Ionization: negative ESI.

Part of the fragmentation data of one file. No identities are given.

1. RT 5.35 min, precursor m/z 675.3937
[88.0404;3,196.1088;3,202.0788;4,210.1249;2,214.1196;4,228.1350;2,470.2618;4,484.2767;3,612.3976;100,613.4005;6]

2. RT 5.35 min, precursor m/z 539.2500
[539.2501;100]

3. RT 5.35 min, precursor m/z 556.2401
[556.2401;100]

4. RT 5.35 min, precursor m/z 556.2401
[61.9884;100,202.0788;9,405.2644;6]

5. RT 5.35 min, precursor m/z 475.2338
[475.2338;100]

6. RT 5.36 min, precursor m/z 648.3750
[648.3751;100]

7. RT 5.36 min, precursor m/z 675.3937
[309.2072;15,612.3978;100,613.4006;37,614.4031;8,675.3937;88]

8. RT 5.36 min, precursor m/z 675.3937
[88.0404;3,196.1091;5,214.1197;6,470.2617;7,612.3984;100,613.4009;6]

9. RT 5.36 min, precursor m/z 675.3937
[126.9051;12,132.8679;28,612.3982;100]

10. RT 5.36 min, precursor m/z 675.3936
[88.0404;3,196.1092;4,202.0788;7,214.1199;4,470.2622;5,484.2788;3,612.3983;100,613.4011;7]

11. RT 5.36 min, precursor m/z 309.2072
[309.2073;100]

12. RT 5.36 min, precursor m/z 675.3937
[88.0404;4,196.1089;3,202.0788;4,214.1198;4,470.2620;5,612.3980;100,613.4004;6]

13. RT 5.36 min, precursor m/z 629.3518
[182.1297;30,202.0788;74,313.1876;48,441.3076;28,566.3554;100,629.3530;29]

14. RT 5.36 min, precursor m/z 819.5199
[91.0589;5,202.0788;4,235.1817;2,270.2181;2,297.2186;2,327.2406;1,366.2513;5,384.2614;21,414.2721;4,682.4875;10,712.4982;64,713.5002;7,756.5244;30,757.5244;3,819.5202;100]

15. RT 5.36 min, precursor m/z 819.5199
[91.0594;4,202.0788;6,366.2506;5,384.2615;19,682.4878;10,712.4982;64,713.4993;7,756.5247;30,819.5209;100]

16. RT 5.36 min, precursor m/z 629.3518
[69.9289;5,202.0788;3,295.1779;1,313.1884;4,441.3076;2,566.3562;13,629.3522;100]

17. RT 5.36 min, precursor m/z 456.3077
[456.3077;100]

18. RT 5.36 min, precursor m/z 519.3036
[519.3035;100]

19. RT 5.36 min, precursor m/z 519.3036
[61.9884;54,130.0874;10,202.0788;6,228.1717;7,328.1878;6,431.2077;8,456.3078;100,457.3115;6,473.2194;14]

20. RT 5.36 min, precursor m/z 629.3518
[69.9288;5,202.0788;10,203.0826;2,295.1776;2,313.1880;5,441.3081;2,566.3560;17,629.3519;100]

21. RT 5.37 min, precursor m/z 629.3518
[202.0788;48,313.1884;41,441.3082;32,566.3559;100]

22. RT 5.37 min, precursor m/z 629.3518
[69.9281;5,202.0788;2,313.1882;4,566.3563;13,629.3524;100]

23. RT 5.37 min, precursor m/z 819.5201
[113.0358;3,130.0623;5,202.0788;6,235.1818;9,252.2083;8,270.2190;12,309.2293;5,327.2403;4,366.2514;4,384.2613;8,414.2724;7,682.4880;19,694.4863;3,712.4985;100,713.5005;9,756.5253;8]

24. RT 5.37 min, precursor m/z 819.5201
[202.0788;19,235.1820;11,252.2085;8,270.2189;11,384.2613;8,682.4880;19,712.4987;100,713.5028;10,756.5244;10]

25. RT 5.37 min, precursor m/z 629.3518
[69.9288;5,202.0788;3,313.1883;4,441.3088;2,566.3562;13,629.3522;100]

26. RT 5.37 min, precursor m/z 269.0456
[269.0456;100]

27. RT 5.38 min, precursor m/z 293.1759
[293.1759;100]

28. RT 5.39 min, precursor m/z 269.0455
[269.0456;100,269.1753;13]

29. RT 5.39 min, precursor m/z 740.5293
[740.5292;100]

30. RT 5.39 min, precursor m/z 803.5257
[144.0776;1,202.0788;5,235.1815;2,270.2186;2,297.2183;2,380.2661;4,384.2612;2,385.2634;1,398.2766;15,696.5028;61,697.5057;5,713.5005;6,740.5287;28,741.5317;3,757.5265;7,803.5247;100]

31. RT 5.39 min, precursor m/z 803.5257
[202.0788;11,398.2770;15,696.5032;69,697.5061;7,740.5297;27,803.5256;100]

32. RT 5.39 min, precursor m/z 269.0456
[269.0455;100,269.1746;8]

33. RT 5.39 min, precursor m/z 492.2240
[429.2281;16,430.2314;5,492.2240;100]

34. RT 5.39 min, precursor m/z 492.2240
[61.9885;100,202.0788;4]

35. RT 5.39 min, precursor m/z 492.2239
[61.9885;100,202.0788;8,456.3080;36]

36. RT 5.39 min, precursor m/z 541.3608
[541.3608;100]

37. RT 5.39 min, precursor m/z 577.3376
[577.3376;100]

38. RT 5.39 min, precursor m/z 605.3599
[604.3568;100,605.3599;31]

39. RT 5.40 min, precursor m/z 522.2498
[522.2499;100]

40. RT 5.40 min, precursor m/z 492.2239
[61.9884;100,202.0788;7,423.1327;5]
